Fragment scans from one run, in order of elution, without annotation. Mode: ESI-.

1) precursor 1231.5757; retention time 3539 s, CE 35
1189.5388 999 | 1171.5193 292 | 1061.4670 54 | 1051.4761 117 | 1043.4697 220
1025.5526 242 | 1009.6321 56 | 967.4177 227 | 925.4597 60 | 923.4398 62
907.4712 46 | 881.4380 64 | 863.4487 65 | 719.5280 38

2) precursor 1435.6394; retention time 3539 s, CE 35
1417.4524 316 | 1393.6519 999 | 1375.4917 570 | 1331.3464 182 | 1289.5415 516
1273.2924 114 | 1271.6371 141 | 1247.5776 617 | 1229.4460 420 | 1205.5681 181
1187.4832 311 | 1169.5582 196 | 1093.5072 137 | 877.4786 212

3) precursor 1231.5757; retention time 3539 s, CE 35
1190.6321 558 | 1189.5378 999 | 1172.5165 176 | 1171.5466 375 | 1061.4962 90
1051.5454 127 | 1044.6140 140 | 1043.4592 278 | 1026.4059 152 | 1025.5059 266
968.4944 119 | 967.4502 282 | 881.5369 102 | 863.4407 94

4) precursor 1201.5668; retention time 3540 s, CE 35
1159.4910 999 | 1141.4274 258 | 1051.4546 255 | 1031.6228 121 | 1013.5620 262
1009.4760 179 | 995.4989 241 | 967.4818 899 | 925.5793 236 | 923.5103 182
907.3638 128 | 871.5568 254 | 863.5105 131 | 763.5085 107

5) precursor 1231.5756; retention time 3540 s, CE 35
1189.5267 999 | 1171.4950 309 | 1085.5115 57 | 1061.5005 63 | 1051.5049 131
1043.5439 256 | 1025.5203 311 | 1009.6067 80 | 1007.4795 48 | 967.5576 262
925.5922 79 | 923.5663 65 | 881.4993 92 | 863.5358 85

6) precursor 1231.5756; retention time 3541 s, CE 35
1190.5557 549 | 1189.5359 999 | 1172.4980 199 | 1171.5194 276 | 1085.4061 79
1051.5293 125 | 1044.5486 139 | 1043.5394 256 | 1026.5441 77 | 1025.4595 193
1009.5225 114 | 968.5018 111 | 967.4579 302 | 925.5211 76

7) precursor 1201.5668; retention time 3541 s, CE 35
1160.6584 554 | 1159.4978 956 | 1142.5901 167 | 1141.4956 294 | 1052.4910 179
1051.4257 302 | 1013.4843 230 | 1009.4686 229 | 995.4821 376 | 968.4065 450
967.4565 999 | 925.5775 194 | 923.4095 205 | 871.4639 227

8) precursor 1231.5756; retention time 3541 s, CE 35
1191.5271 414 | 1190.5908 999 | 1189.7654 186 | 1173.6006 121 | 1172.5798 393
1086.5111 82 | 1052.5707 138 | 1044.5204 254 | 1026.5254 198 | 1010.4523 99
968.4733 275 | 967.4030 107 | 926.5364 82 | 924.5131 81

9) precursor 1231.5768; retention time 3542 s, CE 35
1189.5820 999 | 1171.4709 320 | 1085.4377 66 | 1061.5880 59 | 1051.5051 139
1043.5809 283 | 1025.5962 286 | 1009.4292 104 | 967.4956 258 | 925.4904 68
923.5881 84 | 881.4135 71 | 863.5176 76 | 719.3770 62

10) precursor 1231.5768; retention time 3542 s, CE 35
1190.4727 662 | 1189.4698 999 | 1172.6875 165 | 1171.6051 359 | 1051.4717 138
1044.5344 105 | 1043.5227 313 | 1026.5424 115 | 1025.5603 240 | 1009.4587 112
968.5851 175 | 967.4768 352 | 923.5331 84 | 881.4565 105

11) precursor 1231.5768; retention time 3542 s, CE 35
1191.5198 446 | 1190.5750 999 | 1189.8145 186 | 1173.7405 82 | 1172.5841 309
1086.4114 83 | 1052.5183 95 | 1045.5797 83 | 1044.5750 268 | 1027.4219 126
1026.5403 283 | 969.4225 96 | 968.4507 292 | 926.5505 72

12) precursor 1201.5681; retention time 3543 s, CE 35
1161.5256 415 | 1160.4944 999 | 1143.5432 121 | 1142.5344 320 | 1052.5510 375
1014.5430 331 | 1010.5486 192 | 996.3855 373 | 969.4972 249 | 968.4403 665
967.6266 297 | 926.6592 164 | 924.5172 193 | 864.5546 123

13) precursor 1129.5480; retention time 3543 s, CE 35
1109.5486 999 | 1087.1919 544 | 966.3198 462 | 922.4172 465 | 895.5474 567
877.3770 340 | 571.9437 767

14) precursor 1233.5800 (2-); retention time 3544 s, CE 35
1191.5131 415 | 1190.5596 999 | 1189.5867 150 | 1173.5613 109 | 1172.6721 255
1171.9871 102 | 1052.4553 122 | 1045.6429 74 | 1044.5507 222 | 1027.5603 99
1026.5582 196 | 1010.5757 85 | 968.6134 181 | 967.9193 125

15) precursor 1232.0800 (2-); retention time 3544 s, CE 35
1983.3719 999 | 1982.0404 294 | 1190.6279 160 | 1189.5956 756 | 1172.6172 45
1171.5107 277 | 1051.5046 92 | 1043.5703 171 | 1025.5223 205 | 1009.4436 43
1007.5873 46 | 967.5336 255 | 863.3766 47 | 749.6246 47

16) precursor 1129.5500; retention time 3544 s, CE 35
1087.6533 803 | 1077.0665 999 | 1027.7415 302 | 989.7939 301 | 979.5422 840
967.6868 689 | 958.3358 349 | 895.5591 172 | 815.7544 207 | 801.3743 226
683.4666 184 | 649.4998 242 | 605.4564 267 | 581.2373 373

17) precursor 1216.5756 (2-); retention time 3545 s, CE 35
1273.5835 86 | 1243.5227 39 | 1231.5016 39 | 1202.6067 128 | 1201.5421 999
1190.5269 21 | 1189.5365 93 | 1159.6078 172

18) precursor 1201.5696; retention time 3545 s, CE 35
1161.4906 382 | 1160.5486 999 | 1142.4576 225 | 1052.5746 293 | 1014.5833 319
996.6587 232 | 969.5776 227 | 968.4448 654 | 967.5938 162 | 926.4640 144
924.5948 138 | 908.5219 126 | 872.5521 126 | 864.4995 128

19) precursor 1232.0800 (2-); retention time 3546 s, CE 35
1190.4219 186 | 1189.5537 999 | 1172.8250 68 | 1171.4963 323 | 1061.6714 61
1051.4506 135 | 1044.6711 63 | 1043.4956 225 | 1025.5103 246 | 1009.5562 110
967.4172 283 | 863.4523 72 | 749.5194 77 | 719.4588 66

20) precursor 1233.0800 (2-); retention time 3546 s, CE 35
1273.6520 69 | 1191.5724 118 | 1190.5327 999 | 1189.5149 338 | 1172.5153 296
1171.4944 74 | 1052.4719 78 | 1044.6079 163 | 1043.6238 80 | 1026.6047 160
1025.5134 85 | 1010.3828 78 | 968.4214 185 | 967.3159 102

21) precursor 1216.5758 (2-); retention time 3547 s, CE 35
1273.6633 92 | 1243.6228 41 | 1231.5503 29 | 1202.5049 170 | 1201.5223 999
1190.7235 22 | 1189.5356 96 | 1160.5222 34 | 1159.5632 175 | 1129.0728 21
1127.5087 30

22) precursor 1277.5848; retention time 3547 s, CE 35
1259.7043 480 | 1247.5302 213 | 1234.6934 460 | 1175.1726 271 | 1133.7905 209
1053.7584 183 | 1045.9707 183 | 1013.8429 218 | 1013.2377 346 | 971.6256 999
938.5605 180 | 885.3468 173 | 858.5139 249 | 691.6468 183

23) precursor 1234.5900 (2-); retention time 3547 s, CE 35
1192.5026 490 | 1191.5951 999 | 1190.8804 344 | 1174.5400 165 | 1173.5446 395
1053.6418 121 | 1046.5154 95 | 1045.4880 291 | 1044.6497 89 | 1027.5507 304
1026.5813 135 | 1009.5604 90 | 969.4182 287 | 968.4177 130

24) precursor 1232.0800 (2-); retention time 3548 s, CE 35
1986.0724 208 | 1190.5234 195 | 1189.4982 999 | 1171.5540 309 | 1085.4436 66
1051.5662 120 | 1044.6472 90 | 1043.4312 216 | 1025.5646 223 | 1009.4587 69
967.4575 238 | 923.4214 66 | 881.5854 74 | 871.5862 64

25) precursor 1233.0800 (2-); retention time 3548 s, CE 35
1274.4952 103 | 1273.4536 79 | 1191.6362 126 | 1190.5339 999 | 1189.5757 382
1172.6017 257 | 1171.5979 94 | 1052.4182 116 | 1044.5862 199 | 1043.4353 75
1026.5580 145 | 1025.3789 76 | 968.4132 169 | 967.3175 127

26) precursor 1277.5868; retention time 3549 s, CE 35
1259.7311 358 | 1257.6434 228 | 1234.7222 956 | 1216.6970 484 | 1215.8010 539
1146.8975 136 | 1133.5609 381 | 1130.3632 152 | 1071.4269 263 | 1047.8656 249
1035.8425 143 | 971.6268 999 | 924.8455 139 | 472.5311 162

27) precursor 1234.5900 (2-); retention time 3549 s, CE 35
1981.2758 703 | 1978.7916 112 | 1192.5576 379 | 1191.6501 999 | 1191.0020 446
1174.5356 141 | 1173.6395 402 | 1053.5042 138 | 1046.5457 91 | 1045.5081 275
1044.6147 115 | 1027.5338 275 | 969.4861 247 | 968.5867 128

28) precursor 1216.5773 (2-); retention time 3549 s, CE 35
1977.2009 216 | 1934.9576 23 | 1273.4961 110 | 1243.3916 102 | 1231.5129 32
1202.6263 33 | 1201.5791 999 | 1189.6025 126 | 1171.5203 21 | 1159.7222 183
1159.1042 49 | 1117.8357 29

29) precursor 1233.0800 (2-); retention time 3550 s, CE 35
1978.2220 122 | 1274.5569 94 | 1191.5945 170 | 1190.5187 999 | 1189.5726 386
1172.5593 294 | 1171.7496 102 | 1044.6221 190 | 1043.5858 92 | 1026.5663 195
1025.4833 86 | 1010.5239 85 | 968.4955 190 | 967.4944 114

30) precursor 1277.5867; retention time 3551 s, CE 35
1258.6433 298 | 1232.5935 276 | 1217.6909 252 | 1216.5930 199 | 1203.6865 205
1133.6107 917 | 1095.8450 206 | 1088.5867 300 | 1070.7041 192 | 1011.4152 236
971.8423 999 | 949.4994 296 | 791.5048 213 | 752.2661 240

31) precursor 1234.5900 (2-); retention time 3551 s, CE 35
1192.5991 456 | 1191.5726 999 | 1190.7831 238 | 1174.5282 141 | 1173.5066 437
1053.4890 123 | 1046.4897 157 | 1045.5271 270 | 1044.4235 85 | 1027.5227 208
1011.5140 96 | 970.5223 84 | 969.4636 257 | 968.6227 111

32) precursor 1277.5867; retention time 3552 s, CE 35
1235.7924 843 | 1177.4734 312 | 1134.7285 857 | 1115.9858 590 | 1071.6116 999
1070.9990 699 | 1055.5236 451 | 1014.6577 337 | 868.3264 426

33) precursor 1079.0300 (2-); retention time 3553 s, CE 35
1999.4535 202 | 1976.1029 254 | 1972.7830 267 | 1943.1954 999 | 1925.5304 202
1916.1232 600 | 1892.7987 141 | 1885.3274 170 | 1061.4354 440 | 1046.5356 213
960.5067 155 | 944.8998 409 | 819.4138 488 | 520.5472 240

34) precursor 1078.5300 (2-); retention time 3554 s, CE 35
1996.6249 999 | 1986.8131 151 | 1982.1038 184 | 1969.0607 103 | 1966.7379 386
1955.0338 150 | 1950.4799 89 | 1935.0173 198 | 1933.9543 141 | 1907.9943 67
1848.0067 102 | 1707.3075 62 | 1034.1633 93 | 862.5859 78

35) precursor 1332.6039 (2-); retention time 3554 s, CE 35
1991.1803 29 | 1970.7292 32 | 1947.8152 27 | 1920.9530 999 | 1857.5486 166
1433.6473 394 | 1391.6604 24 | 1296.5081 51 | 1295.7061 27 | 1290.5253 49
1287.6232 54 | 1231.7643 265 | 1231.1586 75 | 983.7661 46

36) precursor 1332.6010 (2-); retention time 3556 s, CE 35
1968.4677 62 | 1956.4690 39 | 1476.7384 61 | 1435.0797 47 | 1434.4783 232
1433.5485 911 | 1391.7063 88 | 1288.3103 28 | 1273.5411 56 | 1232.4911 118
1231.5476 999 | 1189.4495 66 | 1127.4778 45 | 895.4968 43

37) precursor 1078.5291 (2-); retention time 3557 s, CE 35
1996.8060 305 | 1995.7433 520 | 1980.9889 420 | 1963.4840 284 | 1957.9231 537
1924.3942 362 | 1914.6295 353 | 1909.4231 342 | 1051.5371 284 | 1037.4928 244
1018.6313 999 | 819.3877 802 | 817.5259 245 | 384.3157 323

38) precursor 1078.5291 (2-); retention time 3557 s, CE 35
1995.3153 999 | 1984.1564 902 | 1983.3661 948 | 1979.3234 377 | 1973.9447 593
1970.3435 894 | 1958.1793 803 | 1951.3849 344 | 1914.5533 368 | 1864.0540 614
1048.1178 636 | 1020.0255 631 | 932.5183 313 | 672.5422 840

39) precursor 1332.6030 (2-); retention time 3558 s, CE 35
1988.9685 76 | 1981.8419 999 | 1940.4366 27 | 1916.3329 51 | 1434.5782 55
1433.5101 533 | 1391.6758 36 | 1273.4453 22 | 1232.6285 88 | 1231.5520 515
1189.6682 72 | 1169.4465 47 | 1127.2771 35

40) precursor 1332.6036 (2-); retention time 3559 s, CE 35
1476.5311 20 | 1475.2123 34 | 1434.5319 547 | 1433.5415 822 | 1392.4960 27
1391.6173 37 | 1232.5603 573 | 1231.5869 999 | 1190.6469 31 | 1189.5354 43

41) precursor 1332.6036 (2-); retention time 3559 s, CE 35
1962.7545 999 | 1475.0494 36 | 1433.7156 206 | 1433.0118 162 | 1431.4171 120
1430.0021 48 | 1289.4565 151 | 1272.3011 40 | 1231.4435 301 | 1169.3464 41
1067.4553 54 | 955.1617 39 | 897.5806 43 | 816.4164 44

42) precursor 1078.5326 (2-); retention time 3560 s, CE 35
1990.6791 299 | 1985.6013 749 | 1984.5330 775 | 1982.0514 232 | 1962.4896 188
1955.8490 999 | 1944.5995 288 | 1943.0360 189 | 1915.0507 233 | 1913.7560 720
1868.8549 239 | 1823.5067 437 | 1059.9902 404 | 998.4746 193

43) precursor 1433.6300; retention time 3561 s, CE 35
1415.4604 440 | 1391.5857 999 | 1373.4630 389 | 1287.3889 435 | 1269.4069 175
1245.5178 652 | 1227.5731 460 | 1203.5536 225 | 1185.6046 380 | 1167.5204 266
1073.2684 217 | 917.4592 244 | 875.4525 506 | 815.3796 185

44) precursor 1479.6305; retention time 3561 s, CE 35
1461.4027 517 | 1401.2601 524 | 1394.9795 589 | 1393.3412 410 | 1374.7871 467
1341.4661 670 | 1296.8645 354 | 1296.0293 999 | 1287.1442 508 | 1253.6025 699
1230.8158 726 | 1083.3623 631 | 1060.5786 429 | 865.5740 595

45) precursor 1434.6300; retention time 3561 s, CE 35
1415.4323 543 | 1392.5859 252 | 1391.5040 999 | 1373.5194 353 | 1287.4042 442
1245.4062 631 | 1227.3674 431 | 1203.4261 288 | 1185.4988 349 | 1167.5293 291
1073.2488 334 | 917.3844 528 | 875.4070 908 | 815.4038 220

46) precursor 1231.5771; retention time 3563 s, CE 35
1189.4932 999 | 1171.6053 316 | 1061.5161 55 | 1051.6046 95 | 1043.5414 238
1025.6099 235 | 1009.5499 77 | 1007.5834 53 | 967.5414 264 | 925.4547 64
907.3344 52 | 881.5399 66 | 863.4344 84 | 749.4601 52

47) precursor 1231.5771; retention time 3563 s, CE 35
1190.5961 585 | 1189.5481 999 | 1172.5392 149 | 1171.5122 257 | 1061.6075 76
1051.4940 96 | 1044.5796 143 | 1043.4716 258 | 1026.6611 129 | 1025.4830 182
1009.5302 65 | 968.4695 97 | 967.3657 236 | 871.5176 96

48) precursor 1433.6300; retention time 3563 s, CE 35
1415.4200 611 | 1391.6674 999 | 1391.0569 154 | 1373.5415 464 | 1287.4543 574
1245.5089 752 | 1227.4893 502 | 1203.6167 214 | 1185.4747 467 | 1167.5549 301
1073.4467 274 | 917.3567 402 | 875.4938 678 | 815.4625 180

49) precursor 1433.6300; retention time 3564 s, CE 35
1415.4080 566 | 1392.5173 359 | 1391.4834 968 | 1374.5697 291 | 1373.5266 370
1287.4290 491 | 1245.4492 712 | 1227.4773 519 | 1185.5264 471 | 1167.4742 245
1073.3579 392 | 917.3132 491 | 875.4399 999 | 815.4959 230

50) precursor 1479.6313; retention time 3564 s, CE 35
1459.6346 169 | 1458.7035 587 | 1419.8417 187 | 1418.4619 221 | 1394.4075 999
1376.9266 136 | 1333.0803 164 | 1311.1614 199 | 1290.4409 154 | 1238.5918 166
1194.9965 175 | 1189.8794 191 | 1020.5763 186 | 924.4360 189

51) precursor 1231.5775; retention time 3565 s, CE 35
1189.5555 999 | 1171.6031 294 | 1129.5505 53 | 1061.5822 76 | 1051.5632 78
1043.4783 247 | 1025.5593 201 | 1009.4929 101 | 967.4109 289 | 925.5082 59
923.5172 58 | 907.4648 55 | 881.5178 67 | 863.4448 72

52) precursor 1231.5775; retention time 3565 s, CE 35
1190.5889 619 | 1189.5049 999 | 1172.5637 139 | 1171.5325 372 | 1052.5819 76
1051.5471 96 | 1044.6174 166 | 1043.5199 243 | 1026.5580 124 | 1025.5021 238
968.5800 143 | 967.4590 272 | 925.5168 74 | 863.3987 77

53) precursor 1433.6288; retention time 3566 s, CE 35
1415.4906 400 | 1391.5742 999 | 1373.4904 434 | 1287.4183 350 | 1271.4561 153
1269.3978 132 | 1245.5548 589 | 1227.5630 370 | 1203.6248 342 | 1185.5547 430
1167.5529 250 | 1073.2673 209 | 917.3617 344 | 875.4026 559

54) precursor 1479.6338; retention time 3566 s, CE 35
1461.3857 345 | 1460.4912 354 | 1459.7563 393 | 1459.1238 459 | 1437.2792 317
1436.5272 486 | 1424.2019 325 | 1394.4658 376 | 1374.3149 305 | 1308.4735 340
1290.4751 999 | 1287.0598 632 | 1231.5677 877 | 1230.6489 971

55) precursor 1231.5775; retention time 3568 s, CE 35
1189.5254 999 | 1171.5962 361 | 1129.5552 57 | 1085.6014 54 | 1061.5282 52
1051.5676 143 | 1043.5830 354 | 1025.4739 276 | 1009.4604 100 | 967.5383 339
925.4702 90 | 907.4561 58 | 881.5183 87 | 863.5555 62

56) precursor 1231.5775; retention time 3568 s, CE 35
1190.5625 505 | 1189.5967 999 | 1172.6084 167 | 1171.5854 361 | 1051.4791 115
1044.5669 111 | 1043.5232 287 | 1026.4966 109 | 1025.5146 253 | 968.5046 101
967.4421 311 | 925.5562 93 | 923.4784 88 | 863.5524 90

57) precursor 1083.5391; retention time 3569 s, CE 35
1065.5681 81 | 1041.6946 37 | 983.6460 81 | 957.6890 26 | 921.5674 436
903.4958 396 | 895.3518 85 | 821.4788 999 | 795.5345 169 | 751.6945 58
749.3777 41 | 733.6862 38 | 667.6518 68 | 583.6284 27

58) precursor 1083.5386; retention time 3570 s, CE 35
1065.4779 106 | 983.6028 130 | 937.5492 21 | 921.4885 567 | 903.4932 285
895.3954 21 | 821.5768 999 | 795.5669 210 | 749.5229 48 | 739.3738 38
457.4885 52 | 437.4872 44

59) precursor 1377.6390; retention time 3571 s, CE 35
1359.4929 265 | 1335.6382 999 | 1317.5015 463 | 1299.5349 72 | 1273.4923 285
1231.5397 696 | 1215.4800 82 | 1213.3839 165 | 1189.5767 472 | 1171.5330 487
1153.4376 83 | 1027.5529 113 | 993.6310 70 | 975.4327 85

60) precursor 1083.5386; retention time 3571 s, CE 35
1065.4558 60 | 984.5828 34 | 983.8610 47 | 922.6124 165 | 921.5436 425
904.4319 148 | 903.5236 349 | 895.4475 78 | 822.4961 467 | 821.5133 999
796.5811 169 | 795.5261 212 | 751.4310 45 | 667.6541 38

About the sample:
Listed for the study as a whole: food metagenome, blank sample
Mass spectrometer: LTQ-FT (Thermo Fisher Scientific)
Sample: food: Tofu; organism: food metagenome
Title: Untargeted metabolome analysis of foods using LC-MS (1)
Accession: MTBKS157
